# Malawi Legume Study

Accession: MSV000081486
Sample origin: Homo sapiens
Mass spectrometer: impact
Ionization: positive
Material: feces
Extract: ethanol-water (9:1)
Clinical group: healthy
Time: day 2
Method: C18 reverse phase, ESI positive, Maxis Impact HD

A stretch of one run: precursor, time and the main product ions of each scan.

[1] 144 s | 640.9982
204.0769:17 227.9591:18 303.1276:21 333.9565:20 365.3690:24 371.0866:17 373.9581:17 453.0513:18 491.2022:23 499.9551:17 499.9960:29 513.1168:30 541.6545:18 561.9999:18 572.2165:19 582.0261:29 602.0162:100 623.8660:18

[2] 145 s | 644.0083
155.0253:6 204.9759:5 225.9742:5 227.1100:5 275.1892:6 344.9950:5 359.9785:7 366.1788:5 455.9995:6 539.9795:7 566.1347:5 601.5168:5 602.0195:17 603.0227:5 638.9598:5 640.9939:16 641.5129:9 644.0070:100

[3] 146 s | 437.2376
86.0966:7 131.8525:9 149.1168:8 186.1162:8 213.1202:9 250.0094:8 290.0918:12 341.1689:10 343.0291:7 373.2498:7 379.1045:9 394.3167:8 400.1569:9 410.1012:8 410.9820:9 435.1964:7 435.5033:8 437.2337:100

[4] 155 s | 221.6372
107.0493:100 108.0523:6 112.1124:4 121.0607:5 138.0600:5 139.0982:6 172.1122:5 173.1279:4 174.0842:4 176.9778:3 185.1131:3 188.1681:3 190.0536:5 198.9676:5 206.1163:53 207.1161:3 220.1006:7 220.1301:4

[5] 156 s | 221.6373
77.0425:4 81.0167:5 84.0848:3 99.0899:4 100.0766:4 102.9712:4 105.0467:3 107.0498:100 108.0530:3 108.9299:3 117.0730:5 121.0529:3 137.0036:4 170.9186:5 174.0954:4 206.1189:27 207.1221:4 220.0991:6

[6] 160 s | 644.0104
86.1000:5 191.9593:5 215.0550:5 222.1184:5 247.9306:4 269.9405:5 301.1584:4 321.9587:5 329.1429:10 374.0176:5 375.1406:5 406.4250:5 540.0103:5 602.0097:9 622.0258:6 641.0050:10 641.5107:6 644.0092:100

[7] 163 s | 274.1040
99.0823:77 99.9843:97 119.0881:90 121.0077:94 157.9935:81 163.1355:52 181.0626:87 211.1537:74 229.1024:74 231.7810:77 237.0294:94 238.2025:100 251.0987:97 252.0680:87 252.1143:65 258.9128:65 263.0742:65

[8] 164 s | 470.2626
119.0482:9 145.0267:34 146.0287:8 147.0440:26 177.0536:44 206.1163:38 207.1196:7 236.1293:15 294.2206:26 324.2237:15 347.1340:7 376.2958:7 426.1046:7 453.2465:7 455.2543:8 459.1708:10 468.2779:10 470.2685:100

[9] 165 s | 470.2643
109.0271:5 137.0589:6 145.0289:28 147.0442:11 177.0527:44 178.0583:12 206.1167:15 215.0863:6 236.1274:8 260.1607:8 277.1903:14 294.2127:16 307.1973:5 324.2231:7 339.1709:12 461.1041:6 468.2426:15 470.2669:100

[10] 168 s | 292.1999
128.1069:16 147.0441:47 147.8613:10 151.1083:11 186.0655:12 189.8358:15 202.0473:10 204.1013:55 205.0589:11 218.1153:10 228.1042:15 246.1120:39 247.1204:24 250.9345:9 269.0809:9 275.1692:41 276.1728:14 292.1968:100

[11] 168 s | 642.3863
126.0545:48 169.1323:33 187.1071:75 197.1263:34 204.0831:35 325.1839:38 326.1833:31 342.1259:33 391.1687:35 395.9700:32 410.2809:31 435.9774:35 446.9222:32 518.0085:33 546.6844:33 548.1605:33 602.0214:100 615.1073:35

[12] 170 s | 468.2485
86.1007:3 117.0342:5 145.0295:11 147.0446:11 177.0528:29 183.1159:3 204.0992:8 205.1019:3 234.1119:10 274.1934:6 275.1673:2 292.1514:4 292.1980:10 304.2049:3 305.1856:3 322.2119:13 323.2093:5 468.2515:100

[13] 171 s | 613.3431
131.1184:11 139.9337:16 174.1237:9 178.1194:12 189.1199:10 255.2100:17 325.9250:12 374.1138:14 436.1474:10 534.2692:10 542.9017:15 592.1158:10 592.3819:100 593.3948:35 594.3796:10 600.1814:27 600.7974:10 613.3403:63

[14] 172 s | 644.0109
138.0584:5 193.0161:5 209.1335:5 330.1924:5 402.9344:5 491.0632:8 508.0268:6 517.9993:5 540.0189:7 565.1866:6 577.0609:5 581.2831:5 593.3014:5 602.0205:18 614.6918:6 641.0004:30 642.0137:6 644.0117:100

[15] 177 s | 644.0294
142.0858:28 209.9471:30 281.0680:30 290.0086:39 290.9886:28 307.9768:28 308.9906:33 368.6820:28 369.1069:39 385.9475:30 388.0689:35 462.4190:30 511.1102:36 518.0146:39 602.0247:100 605.3270:28 621.0454:28 641.0004:83

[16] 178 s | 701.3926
237.0720:11 248.9411:8 300.1177:11 309.0565:9 346.0234:9 459.9727:15 462.5430:10 498.8871:12 543.2562:12 569.6998:13 571.9193:9 600.9362:11 602.0204:18 622.0368:14 622.1564:9 644.0118:100 657.2793:11 701.3987:58

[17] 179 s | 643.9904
185.0905:24 207.1029:20 229.1503:32 307.9841:21 364.1596:22 402.1390:21 413.2099:21 453.1863:21 466.2065:24 477.6800:24 527.1306:24 589.2376:25 602.0164:100 622.0344:23 640.9968:49 641.3260:20 641.5112:40 642.0102:26

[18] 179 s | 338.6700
84.0783:5 152.8922:6 183.0166:5 189.0539:14 215.0538:5 215.1004:7 232.1237:5 241.0484:5 242.9456:5 249.1485:5 257.0005:9 271.1790:5 273.1011:9 291.1805:6 292.8808:5 303.0101:5 331.1964:5 337.1031:100

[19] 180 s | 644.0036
207.1214:7 276.0956:8 296.9846:7 337.1038:8 432.0959:7 453.0678:7 455.0269:7 468.0137:6 471.9356:7 481.8356:8 487.8433:6 495.9707:7 499.2670:6 508.5757:7 582.0234:11 602.0274:10 642.3424:8 644.0084:100

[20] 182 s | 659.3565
147.0760:25 152.0493:10 159.0794:12 181.0936:10 191.0802:13 213.0848:9 226.1534:22 228.0942:32 229.1523:35 291.0175:10 390.8737:9 407.0731:9 511.2895:16 545.2755:11 560.2393:10 565.0366:11 641.5012:20 659.3542:100

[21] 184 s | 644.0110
189.0529:8 204.9785:6 206.1033:6 312.1269:7 344.0813:5 355.2613:5 398.1949:7 410.0317:6 453.1972:6 560.3071:6 574.9210:8 579.9519:5 602.0287:28 603.0156:7 641.0021:21 641.3383:8 641.4999:9 644.0114:100

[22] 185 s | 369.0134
101.0612:52 130.0516:70 138.9897:45 149.0710:62 163.0126:75 178.9353:45 189.0701:73 206.1243:77 229.9253:87 247.9337:100 266.0296:50 270.9160:52 311.9579:48 338.9927:48 348.4282:50 348.7197:53 349.0108:95 353.9623:63

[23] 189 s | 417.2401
122.0699:9 133.0670:10 147.0482:11 157.0989:10 180.1046:10 186.0763:22 188.0926:9 189.0557:100 190.0552:15 190.1362:9 198.9920:12 210.1143:12 211.1440:10 213.1080:10 229.1237:25 264.1276:10 341.0241:10 387.0964:10

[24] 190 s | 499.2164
129.1024:7 143.0513:10 161.0575:23 165.0934:9 171.0410:10 188.0817:8 189.0514:100 190.0564:16 258.1212:17 259.1339:8 275.1504:47 276.1428:8 424.2154:8 440.2006:7 463.1995:44 464.1962:29 465.1952:8 485.1820:9

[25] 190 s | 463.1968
119.0475:6 133.0672:6 147.0445:8 161.0589:7 171.0435:9 183.0396:6 189.0568:46 215.1045:6 258.1014:7 258.1270:19 259.1302:5 275.1467:100 276.1581:17 277.0713:5 303.2777:6 350.1789:5 395.0084:6 463.1978:58

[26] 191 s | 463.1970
115.0518:11 143.0453:10 147.0433:17 150.0932:6 161.0592:30 171.0428:7 189.0102:12 189.0534:100 190.0571:24 258.1238:29 275.1477:78 276.1543:11 295.9825:8 382.3337:7 416.0977:7 425.1802:7 445.2843:6 463.1996:85

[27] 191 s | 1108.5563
116.0522:7 256.2146:12 394.3083:6 412.3155:6 426.0993:7 622.0276:10 728.0978:7 900.6987:6 1030.5017:7 1031.5190:11 1032.5320:7 1048.5342:42 1049.4591:7 1049.5186:21 1050.5647:13 1051.5881:7 1090.5298:8 1108.5586:100

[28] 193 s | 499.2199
115.0518:7 120.0854:6 133.0642:6 147.0450:10 161.0565:5 189.0544:100 190.0540:7 191.0789:4 214.0943:4 216.1104:4 258.1259:19 275.1480:43 276.1522:11 277.1471:4 463.1955:59 464.1926:16 465.1990:4 485.1790:5

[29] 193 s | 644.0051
125.9932:3 214.0425:3 230.0774:3 295.0279:3 355.1731:3 378.9174:3 381.0587:3 423.1942:3 453.9963:3 456.0372:3 505.1028:3 519.9951:4 602.0196:16 626.3407:3 641.0006:7 641.8105:3 642.3376:3 644.0117:100

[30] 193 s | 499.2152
115.0529:6 147.0408:10 161.0579:18 189.0533:80 190.0612:17 232.1137:5 255.1451:4 258.1226:20 275.1479:50 275.1877:5 276.1503:6 304.9915:4 433.8056:4 463.1939:100 464.1978:28 480.2240:4 485.1769:6 489.7729:4

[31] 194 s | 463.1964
115.0531:8 133.0652:5 133.0863:11 147.0483:8 161.0593:7 166.0843:5 171.0429:17 188.1035:5 189.0520:100 190.0579:19 208.1080:5 257.1406:5 258.1216:16 259.1246:5 275.1117:7 275.1483:92 276.1511:21 463.1946:51

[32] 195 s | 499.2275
115.0542:13 133.0646:5 143.0484:5 148.0729:7 161.0616:12 171.0436:6 189.0519:100 190.0579:11 258.1232:9 259.1165:7 275.1493:46 276.1497:10 291.1415:12 292.1274:7 292.1545:6 463.1962:59 464.2027:21 485.1748:6

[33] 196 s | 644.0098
222.1777:4 245.9380:4 291.1725:4 300.1627:6 343.1652:5 467.2990:4 479.2204:5 503.6032:4 602.0161:14 606.8412:4 622.0320:5 640.2678:5 641.0074:15 641.3843:5 642.0542:4 642.3102:5 642.3488:6 644.0124:100

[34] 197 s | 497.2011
115.0537:13 161.0606:18 171.0434:10 189.0527:100 190.0569:18 191.0823:7 258.1239:10 275.1461:29 291.1432:58 292.1288:40 309.1548:10 463.1940:58 464.1997:18 479.1956:10 494.2727:12 494.7804:9 495.2733:7 497.2028:22

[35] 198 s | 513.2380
143.0415:8 147.0433:13 187.1040:8 189.0544:78 204.9756:7 229.1541:10 240.1274:9 258.1198:21 275.1479:49 282.0799:7 290.1566:8 461.1942:8 463.1998:100 464.2067:39 465.2023:11 465.8927:7 487.1785:9 511.1801:7

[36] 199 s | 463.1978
115.0544:10 133.0658:7 134.0667:2 143.0487:4 147.0448:8 161.0587:12 171.0425:8 189.0534:100 190.0545:13 191.0625:2 208.1069:3 246.1212:2 257.1356:3 258.1227:22 259.1205:2 275.1482:92 276.1506:12 463.1959:66

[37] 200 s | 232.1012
84.0699:7 94.0675:10 103.0491:7 115.0550:16 123.0452:18 133.0676:10 134.0619:7 143.0485:13 147.0436:13 161.0602:7 162.1181:6 168.9961:9 171.0394:14 173.0645:6 189.0516:100 191.0763:9 192.0660:16 213.1083:6

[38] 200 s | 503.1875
118.0011:7 119.0524:9 125.0988:8 133.0894:12 143.0541:12 189.0499:10 190.0554:15 258.1263:8 259.1275:11 260.1366:9 276.1518:10 277.1683:9 302.1267:7 412.1949:7 449.2092:8 464.1894:26 485.1793:100 486.1808:19

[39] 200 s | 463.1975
115.0544:5 133.0630:5 143.0484:5 147.0443:9 161.0586:7 171.0440:7 189.0531:100 190.0567:11 208.1044:2 258.1216:17 259.1237:3 275.1484:77 276.1514:12 277.1643:11 463.1971:57

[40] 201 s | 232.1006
115.0529:24 123.0446:15 124.0479:8 133.0625:14 143.0471:13 149.0726:13 150.0489:7 161.0597:23 162.0669:6 167.0791:9 171.0450:18 186.0764:6 189.0205:6 189.0529:100 198.1008:9 213.0903:7 214.1010:8 215.1031:10

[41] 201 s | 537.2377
120.0809:17 143.0507:17 147.0426:31 189.0546:90 190.0824:14 210.1142:14 226.1196:14 237.1004:14 331.1757:26 332.1697:15 475.2043:42 513.2646:14 519.2179:71 520.2220:35 534.2396:14 535.2356:16 535.2888:26 537.2371:100

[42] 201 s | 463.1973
115.0546:7 133.0644:3 143.0486:4 147.0440:8 161.0580:9 171.0434:7 189.0531:100 190.0570:14 191.0806:2 258.1216:15 259.1265:3 275.1482:66 276.1506:10 277.1644:10 463.1973:54

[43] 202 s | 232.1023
105.0744:7 106.0707:6 115.0537:19 119.0493:8 123.0416:18 124.0505:5 132.0693:7 133.0640:5 135.0913:7 143.0486:12 146.0695:7 147.0427:32 171.0410:20 188.1252:7 189.0531:100 190.0536:20 213.0995:5 229.0947:10

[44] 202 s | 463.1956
115.0544:7 133.0638:6 143.0483:5 147.0448:7 161.0592:9 171.0432:6 189.0531:100 190.0571:15 191.0785:2 208.1059:2 257.1355:2 258.1220:21 259.1240:3 275.1484:77 276.1510:12 277.1646:8 463.1947:65

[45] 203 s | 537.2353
124.0805:12 133.0902:12 147.0412:12 189.0531:87 190.0624:22 236.1116:8 287.1515:34 315.1332:10 345.1610:9 349.1841:8 475.1959:38 476.2033:9 497.1938:8 513.2079:8 519.2294:100 520.2278:33 521.2271:8 537.2313:60

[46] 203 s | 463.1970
115.0538:8 133.0652:4 143.0490:5 147.0430:6 161.0593:9 171.0430:8 189.0529:100 190.0554:13 191.0773:3 208.1052:2 258.1221:21 259.1252:3 275.1486:91 276.1519:14 277.1610:7 463.1961:62

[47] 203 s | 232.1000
115.0553:21 123.0471:18 124.0501:17 133.0654:9 133.9297:9 141.0566:9 143.0462:35 147.0459:27 149.0709:12 161.0558:14 189.0550:100 191.0760:14 192.0630:9 192.0817:11 194.0841:7 195.0998:7 198.0673:8 214.0887:11

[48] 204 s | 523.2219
115.0565:20 147.0429:22 189.0545:100 191.0693:18 192.0735:13 258.1224:31 275.1502:27 301.0829:25 317.1552:13 335.1241:19 335.1704:31 455.4665:14 467.1563:13 520.2807:27 521.2252:31 521.2662:16 521.3840:15 523.2160:56

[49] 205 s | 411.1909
145.0296:28 147.0429:35 149.0622:8 156.0307:6 177.0541:100 178.0576:10 189.0521:13 210.0700:6 235.1413:55 236.1453:7 248.1256:8 253.9197:6 261.1209:9 265.1505:40 265.2172:6 266.1514:6 291.1327:9 411.1944:64

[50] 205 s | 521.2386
108.0817:13 115.0533:25 143.0476:10 147.0430:16 148.0491:10 161.0561:21 171.0441:10 189.0533:100 190.0606:32 208.1026:10 275.1509:23 298.1551:10 333.1886:17 335.1728:13 463.1810:12 519.2204:16 519.2682:10 521.2387:73

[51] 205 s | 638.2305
161.0568:21 175.0368:14 189.0517:100 258.1219:37 275.1497:43 397.9949:12 435.9798:12 463.1348:11 463.1943:84 464.1871:11 468.1817:11 478.2170:10 558.0316:10 567.3743:10 598.5983:10 602.0220:23 632.0510:10 636.1716:10

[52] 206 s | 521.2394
143.0464:4 147.0428:6 161.0596:7 171.0427:9 189.0550:85 190.0564:10 258.1235:22 259.1252:4 275.1480:25 298.1533:10 299.1553:4 315.1744:6 333.1924:10 335.1713:12 463.1996:19 464.2042:8 504.2418:5 521.2404:100

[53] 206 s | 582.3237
133.0545:13 189.0516:11 195.1373:9 276.1516:8 367.0012:9 393.1583:10 397.1838:11 433.6720:12 485.2123:9 506.2269:19 571.8523:10 579.2687:11 579.3187:20 579.3689:11 579.8284:10 580.1744:11 580.2416:10 582.3279:100

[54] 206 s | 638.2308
118.0809:12 159.1169:9 167.0863:9 189.0526:100 190.0581:12 258.1234:26 275.1477:36 276.1497:9 377.9559:10 405.9933:10 447.2657:9 463.1912:39 464.2022:29 465.1967:9 506.1277:9 540.0074:13 576.3874:13 636.4133:14

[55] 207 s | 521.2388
108.0809:6 115.0560:4 143.0479:5 147.0445:8 161.0604:9 171.0429:8 189.0533:83 190.0604:7 258.1226:13 275.1495:22 298.1484:5 315.1823:7 333.1900:11 335.1710:4 463.1973:18 464.2007:4 503.2289:4 521.2404:100

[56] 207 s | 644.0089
140.9892:4 161.0643:5 168.0657:4 199.1088:5 253.1347:5 275.1521:5 409.7221:5 447.2484:5 477.9916:6 512.7729:5 517.8862:5 542.5312:7 542.6217:5 602.0335:9 622.0175:6 641.0017:13 641.2686:5 644.0122:100

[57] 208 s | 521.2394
115.0534:6 143.0478:7 147.0437:8 161.0563:6 171.0424:8 189.0529:94 190.0569:8 191.0831:5 208.1071:4 258.1207:10 275.1507:25 298.1531:5 315.1809:6 333.1907:7 463.1996:30 464.2027:4 503.2270:5 521.2413:100

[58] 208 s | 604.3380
89.0636:20 143.0524:9 181.0129:9 191.0815:10 199.1082:10 210.0715:11 211.1060:31 214.1162:11 250.0812:9 251.9577:9 253.1317:11 366.2845:11 377.3622:13 381.2652:10 466.1824:9 532.0704:9 551.0895:9 604.3307:100

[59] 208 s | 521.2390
133.0673:7 147.0410:7 161.0589:13 171.0459:10 189.0530:100 190.0576:13 191.0747:7 208.1053:6 258.1224:19 275.1484:33 276.1552:6 298.1542:6 315.1794:11 333.1886:11 463.1988:28 464.1962:8 519.2976:5 521.2365:99

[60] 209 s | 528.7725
130.0816:4 154.9288:5 158.0172:4 177.0484:4 223.1126:4 287.9711:4 307.2091:5 327.0726:4 369.0414:4 427.0699:4 455.0384:4 457.2060:6 463.2691:5 466.2476:4 487.1624:4 499.1507:4 526.1641:4 528.7717:100

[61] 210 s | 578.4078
90.0579:7 130.0539:6 159.1113:6 161.1298:7 189.0531:15 190.0589:11 191.0559:6 239.1319:6 255.2098:6 265.1930:6 275.1454:6 288.9435:6 362.1034:6 481.8715:6 550.5786:7 576.3143:7 576.6343:6 578.4066:100

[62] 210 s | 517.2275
121.0754:100 122.0806:16 144.0774:4 189.0552:34 192.0583:3 195.1081:3 258.1192:5 275.1426:6 297.1754:3 328.1755:22 333.2078:3 344.1012:3 373.0126:4 384.9920:4 425.7321:3 427.1730:3 463.1984:4 517.2258:47

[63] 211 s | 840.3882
129.0996:16 136.0737:20 162.0533:22 204.0857:11 226.1579:13 238.0777:12 242.1850:11 244.1753:14 281.0935:14 287.0920:13 297.0618:13 312.2305:14 357.1570:13 539.1146:12 610.3452:12 621.9734:15 821.3340:13 840.3894:100

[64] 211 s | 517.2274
121.0756:100 122.0857:2 147.0415:3 161.0581:4 189.0517:13 190.0546:2 264.0664:2 300.0031:3 328.1762:34 329.1806:4 418.7286:3 449.0111:3 513.9392:2 515.2638:2 517.2289:25

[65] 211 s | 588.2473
123.0871:9 164.1188:7 236.1000:13 288.1416:9 294.0761:7 343.1595:22 400.1898:49 461.1516:7 468.5298:9 471.9429:7 518.0405:9 518.1881:7 555.3901:7 558.0165:7 586.0331:10 586.0583:10 586.2014:8 588.2443:100

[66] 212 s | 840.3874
86.1003:6 87.0569:3 88.0409:3 129.1022:6 136.0748:3 140.1396:3 182.0553:3 184.0700:6 199.0138:3 242.0546:3 242.1873:3 244.1631:7 254.1491:3 270.0965:3 344.1936:3 622.0295:3 644.0068:3 840.3901:100

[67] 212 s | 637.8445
87.0586:13 88.0401:11 89.0625:13 188.1186:11 189.0517:12 229.1551:100 230.1583:24 232.1395:14 258.1259:16 275.1455:25 276.1515:16 325.8403:10 453.2199:10 463.1968:27 540.0156:11 583.3058:10 636.2828:11 637.8417:10

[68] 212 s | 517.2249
86.0954:4 120.9171:3 121.0763:100 127.0552:2 129.1437:2 133.0611:2 170.0143:3 171.0453:3 189.0523:11 309.1133:2 310.1603:3 328.1750:26 329.1747:2 418.1415:2 472.6520:4 490.1661:2 495.0121:2 517.2280:33

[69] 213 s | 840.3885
86.0981:5 87.0571:6 88.0403:4 129.1017:7 132.0770:1 136.0748:6 182.0522:2 184.0675:3 211.0521:2 214.1199:2 224.0668:1 242.0586:2 242.1862:2 244.1653:4 299.1389:1 304.1293:1 356.0981:2 840.3884:100

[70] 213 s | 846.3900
86.0981:23 87.0560:20 88.0405:24 129.1053:30 136.0729:37 152.1382:10 169.1741:10 184.0756:21 239.1246:11 244.1659:15 263.0793:10 429.1727:9 464.1271:10 800.9480:12 840.7141:22 843.8689:12 844.1442:9 846.3904:100

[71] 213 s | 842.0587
86.0983:12 87.0574:9 88.0403:8 129.1023:13 136.0744:7 166.0598:3 182.0535:5 184.0697:3 214.1163:4 242.0572:4 244.1642:7 299.0815:2 341.1278:2 834.7224:3 840.0566:71 840.3880:100 842.0634:4

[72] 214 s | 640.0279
86.0989:33 87.0560:19 88.0422:10 129.1030:28 136.0711:12 189.0513:70 229.1541:13 258.1223:25 275.1454:15 463.1903:26 481.8560:10 588.7368:11 602.0225:10 631.4675:10 635.7728:22 636.5402:11 638.3323:10 640.0280:100

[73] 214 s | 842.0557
86.0984:11 87.0571:7 88.0404:6 129.1026:14 136.0752:9 182.0545:3 214.1148:3 244.1661:4 299.1365:2 840.0535:77 840.3895:100 842.0610:5

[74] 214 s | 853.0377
86.0982:39 87.0579:32 129.1044:15 136.0738:18 167.0413:13 240.1260:14 506.9350:17 776.0547:13 813.9731:16 846.3812:18 846.7178:13 849.0577:24 849.3934:16 849.7189:19 850.0598:45 850.7585:13 851.3805:26 853.0355:100
